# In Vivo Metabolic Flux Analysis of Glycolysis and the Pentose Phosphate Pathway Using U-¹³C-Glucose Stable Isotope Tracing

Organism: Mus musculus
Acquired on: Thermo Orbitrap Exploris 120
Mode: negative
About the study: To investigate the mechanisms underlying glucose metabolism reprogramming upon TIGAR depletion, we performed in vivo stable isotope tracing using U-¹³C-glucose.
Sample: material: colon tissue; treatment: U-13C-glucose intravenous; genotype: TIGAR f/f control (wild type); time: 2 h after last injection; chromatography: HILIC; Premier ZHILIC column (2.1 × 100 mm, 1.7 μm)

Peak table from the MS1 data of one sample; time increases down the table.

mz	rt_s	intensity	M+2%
114.949	335	5.8e5	-
463.978	335	5.5e5	-
181.900	335	5.1e5	-
193.903	335	4.5e5	-
462.981	335	4.0e5	-
250.905	335	3.2e5	-
269.932	335	3.1e5	-
462.067	335	2.8e5	-
179.892	336	2.1e6	-
266.922	336	9.6e5	-
517.038	336	7.8e5	9
338.989	336	5.6e5	-
220.895	336	4.9e5	-
369.022	336	4.2e5	-
348.037	336	2.9e5	-
87.045	336	8.7e5	-
766.108	336	8.4e5	12
99.926	336	4.2e5	-
159.939	336	4.1e5	-
176.895	336	3.9e5	-
341.999	336	2.7e5	-
349.903	336	2.6e5	-
302.056	336	2.5e5	-
131.035	336	2.3e6	-
124.007	336	4.9e5	-
218.858	336	4.5e5	-
401.981	336	3.0e5	-
129.019	336	2.4e5	-
112.052	336	1.0e6	-
399.974	336	9.1e5	-
230.960	336	7.9e5	-
402.984	336	2.8e5	-
300.049	337	8.9e5	-
383.052	337	6.8e5	-
136.007	337	6.6e5	-
303.059	337	3.1e5	-
147.030	337	1.3e6	-
192.911	337	5.3e5	-
239.962	337	3.6e5	-
273.966	337	3.1e5	-
184.955	338	6.4e5	10
176.895	338	5.4e5	-
117.929	338	1.4e6	-
129.019	338	1.0e6	-
148.033	338	2.8e5	-
147.030	338	1.3e6	-
134.047	338	3.7e5	-
135.030	339	1.2e6	-
229.012	339	5.7e5	13
328.937	339	1.4e6	12
136.892	339	1.1e6	-
114.949	339	4.5e5	-
236.953	339	4.2e5	-
156.960	339	3.0e5	-
200.950	339	2.6e5	-
99.926	340	5.2e5	-
331.947	340	2.9e5	-
117.929	340	1.4e6	-
240.871	340	8.1e5	-
118.927	340	4.0e5	-
135.895	340	3.8e5	-
337.796	340	3.3e5	-
304.979	340	2.5e5	-
432.984	340	1.7e6	5
237.871	340	5.1e5	-
338.795	340	3.7e5	-
242.873	340	3.2e5	-
195.906	340	1.6e6	-
89.024	340	1.1e6	-
201.025	340	5.5e5	-
190.986	340	3.2e5	-
334.797	340	2.8e5	84
238.870	341	5.2e5	-
340.796	341	5.2e5	44
239.871	341	2.7e5	-
246.955	341	5.0e5	-
236.870	341	3.2e5	-
85.029	341	2.5e5	-
192.911	341	5.5e5	-
236.977	341	5.1e5	-
199.851	342	1.2e6	-
247.041	342	4.8e5	-
249.048	342	2.4e6	-
246.038	342	1.3e6	-
348.973	342	8.2e5	-
248.044	342	4.3e5	-
345.963	342	3.2e5	-
343.955	342	2.6e5	-
114.949	342	5.1e5	-
162.893	342	2.8e5	-
117.929	342	1.5e6	-
272.883	342	7.8e5	-
176.895	342	5.7e5	-
159.939	342	4.1e5	-
89.024	343	1.1e6	-
200.851	343	2.8e5	-
342.953	343	2.5e6	3
96.970	343	2.5e6	-
78.959	343	2.1e6	-
218.852	343	1.7e6	-
199.851	343	1.3e6	-
316.779	343	1.1e6	-
215.859	343	4.2e5	-
276.820	343	3.8e5	-
328.937	343	2.5e6	7
133.014	343	1.5e6	-
306.940	343	1.1e6	-
274.872	343	8.7e5	-
331.947	343	4.5e5	-
292.837	343	4.0e5	-
268.916	343	3.4e5	-
294.826	343	2.5e6	-
487.100	343	1.2e6	-
535.037	343	9.6e5	-
172.955	343	5.2e5	-
540.054	343	3.9e5	-
326.922	343	3.7e5	-
180.900	343	3.4e5	-
538.047	343	3.3e5	-
537.044	343	3.2e5	-
262.815	343	2.9e5	-
341.004	343	2.9e5	-
180.883	344	4.4e5	-
152.986	344	3.9e5	-
250.866	344	3.4e5	-
547.121	344	3.4e5	-
602.712	344	3.3e5	-
585.077	344	1.7e6	7
348.843	344	8.9e5	-
683.054	344	4.6e5	-
331.830	344	3.2e5	-
171.006	344	3.0e5	-
564.044	344	2.6e5	-
134.018	344	1.8e6	-
446.820	344	1.7e6	-
179.884	344	1.6e6	-
349.841	344	1.5e6	-
213.908	344	1.1e6	-
226.996	344	1.0e6	13
389.068	344	9.4e5	-
448.815	344	7.3e5	17
618.157	344	7.0e5	-
314.905	344	6.5e5	-
276.861	344	5.9e5	-
322.826	344	4.9e5	-
326.989	344	4.3e5	-
198.918	344	4.2e5	-
544.797	344	3.9e5	-
212.910	344	3.8e5	-
350.839	344	3.7e5	-
168.921	344	3.3e5	-
320.826	344	3.2e5	-
469.800	344	3.0e5	-
232.902	344	2.9e5	-
601.715	344	2.6e5	-
319.827	344	2.5e5	-
412.870	344	2.5e5	-
80.963	344	2.5e5	-
316.828	344	2.5e5	-
294.102	344	2.5e5	-
613.140	345	2.4e6	-
292.923	345	2.2e6	-
388.065	345	2.2e6	-
512.823	345	1.4e6	-
89.024	345	1.1e6	-
391.075	345	9.8e5	-
615.147	345	9.5e5	-
290.088	345	9.0e5	29
278.950	345	8.0e5	-
390.072	345	7.8e5	-
619.160	345	7.0e5	32
316.869	345	6.0e5	-
322.045	345	5.6e5	-
535.084	345	5.4e5	-
334.880	345	5.3e5	-
392.078	345	5.0e5	-
236.903	345	4.8e5	-
232.022	345	4.5e5	-
174.947	345	4.1e5	-
136.024	345	3.5e5	-
488.877	345	3.3e5	-
563.044	345	3.1e5	-
258.851	345	2.6e5	-
616.150	345	1.4e6	-
390.900	345	6.7e5	-
394.085	345	5.5e5	-
293.098	345	3.8e5	-
330.879	345	3.1e5	-
386.049	345	3.0e5	-
251.864	345	2.8e5	-
622.170	345	2.4e5	-
71.014	345	1.8e6	-
203.087	345	8.6e5	-
265.148	345	6.1e5	-
393.082	345	3.8e5	-
279.567	345	3.1e5	-
677.896	346	4.2e5	-
776.870	346	3.4e5	-
116.007	346	2.0e6	-
217.854	346	1.6e6	-
